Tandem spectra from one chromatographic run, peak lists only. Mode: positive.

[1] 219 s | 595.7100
[577.3311,243]
[537.3024,564]
[521.2748,181]
[479.2618,999]
[453.2437,276]
[437.2509,267]
[379.2091,768]
[369.1884,146]
[304.7221,151]
[181.0483,163]
[167.0700,617]

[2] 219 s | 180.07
[173.0484,131]
[133.0172,54]
[131.0015,48]
[112.9912,95]
[105.0338,999]

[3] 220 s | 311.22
[293.2102,644]
[275.2000,833]
[257.1897,271]
[189.1120,310]
[177.1274,289]
[175.1478,180]
[173.1315,234]
[167.1065,201]
[165.1273,211]
[163.1115,371]
[161.0960,346]
[159.1165,308]
[155.1064,237]
[153.0909,178]
[151.1115,329]
[149.1325,184]
[149.0963,448]
[147.1166,342]
[145.1008,276]
[139.1114,277]
[137.0960,227]
[135.1170,331]
[135.0802,333]
[133.1013,509]
[131.0854,290]
[125.0962,999]
[125.0597,177]
[123.1170,317]
[123.0806,370]
[121.1015,422]
[119.0856,410]
[117.0702,181]
[111.0808,339]
[109.1013,446]
[107.0859,849]
[105.0703,387]

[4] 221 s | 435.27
[435.2761,999]
[417.2641,56]
[377.2342,29]
[377.1878,28]
[361.1637,11]
[335.1839,14]
[319.1512,110]
[293.1372,13]
[291.1944,11]
[251.1248,15]
[235.0956,10]

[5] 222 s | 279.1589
[279.1565,214]
[261.1851,73]
[261.1481,64]
[193.1220,50]
[175.1115,64]
[161.1320,48]
[159.1170,50]
[157.1011,60]
[151.1118,45]
[149.0958,60]
[149.0232,999]
[147.1165,55]
[145.1008,50]
[135.1165,135]
[135.0807,55]
[133.1009,81]
[127.1119,63]
[125.0962,68]
[125.0599,43]
[123.1167,99]
[123.0804,66]
[121.1012,73]
[119.0857,115]
[111.0806,50]
[109.1013,159]
[109.0648,103]
[107.0856,105]
[105.0699,44]
[101.0603,54]

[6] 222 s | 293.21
[293.2101,718]
[275.2003,999]
[275.1646,190]
[257.1898,292]
[247.2055,168]
[189.1273,159]
[177.1274,259]
[173.1319,250]
[165.1275,170]
[165.0907,166]
[163.1116,319]
[161.0957,198]
[159.1166,378]
[155.1067,187]
[151.1117,659]
[149.1324,164]
[149.0960,531]
[147.1166,411]
[145.1012,310]
[137.0960,260]
[135.1167,214]
[135.0801,260]
[133.1011,443]
[131.0859,278]
[127.1116,236]
[125.0960,406]
[125.0599,158]
[123.1170,160]
[123.0804,316]
[121.1013,388]
[119.0857,399]
[117.0705,154]
[109.1014,300]
[109.0653,240]
[107.0859,503]
[105.0700,345]

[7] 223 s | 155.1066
[155.1064,69]
[137.0960,156]
[131.9742,52]
[113.9639,237]
[109.1014,999]

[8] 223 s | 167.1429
[167.1428,999]
[149.1324,762]
[149.0962,85]
[149.0231,130]
[143.9966,35]
[143.9750,34]
[125.9862,51]
[125.0963,52]
[125.0599,42]
[123.1170,60]
[123.0805,33]
[121.1013,194]
[111.0807,137]
[109.1015,99]
[109.0649,69]
[107.0858,285]
[105.0703,32]
[105.0340,79]
[102.9706,113]

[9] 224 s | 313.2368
[295.2259,263]
[277.2158,999]
[259.2054,255]
[249.2215,221]
[241.1942,152]
[231.2102,127]
[189.1118,131]
[185.1324,110]
[179.1427,141]
[175.1474,133]
[173.1324,103]
[173.1170,234]
[171.1155,110]
[167.1430,104]
[165.1275,325]
[163.1115,115]
[161.1323,252]
[159.1166,164]
[155.1065,187]
[151.1116,329]
[149.1323,392]
[147.1167,453]
[145.1009,113]
[139.1116,504]
[137.0961,322]
[135.1168,467]
[133.1011,337]
[125.0962,519]
[123.1170,215]
[123.0805,222]
[121.1013,562]
[119.0858,316]
[111.0807,242]
[109.1014,738]
[107.0858,556]
[105.0701,262]

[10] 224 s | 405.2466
[387.2395,263]
[369.2275,159]
[295.1894,40]
[245.1381,433]
[227.1274,419]
[217.1433,420]
[199.1326,54]
[189.1120,999]
[171.1016,215]
[153.0908,136]
[143.1064,152]
[135.0803,75]
[125.0962,972]
[109.1014,46]
[107.0858,208]

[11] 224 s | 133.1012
[133.1011,999]
[131.0855,60]
[105.0702,704]

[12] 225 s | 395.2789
[341.2487,108]
[211.1330,147]
[209.1536,179]
[209.1165,140]
[203.1432,129]
[193.1225,141]
[191.1427,128]
[189.1275,179]
[185.1324,142]
[173.1327,219]
[171.1164,322]
[165.1272,122]
[165.0909,111]
[163.1120,129]
[161.1322,118]
[159.1160,196]
[155.1067,599]
[153.0909,375]
[151.1115,139]
[149.0958,132]
[147.1164,171]
[145.1010,220]
[137.0964,142]
[135.0803,143]
[133.1013,167]
[131.0854,120]
[127.1117,999]
[127.0755,369]
[125.0960,425]
[123.0805,173]
[121.1011,240]
[119.0856,164]
[109.1014,292]
[109.0651,290]
[107.0859,338]
[105.0702,130]

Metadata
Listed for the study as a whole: Homo sapiens, Felis catus
MS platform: qExactive
Extract: 70% methanol swab extract
Method: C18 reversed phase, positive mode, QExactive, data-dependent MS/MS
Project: Fermentation Festival Samples GNPS
Repository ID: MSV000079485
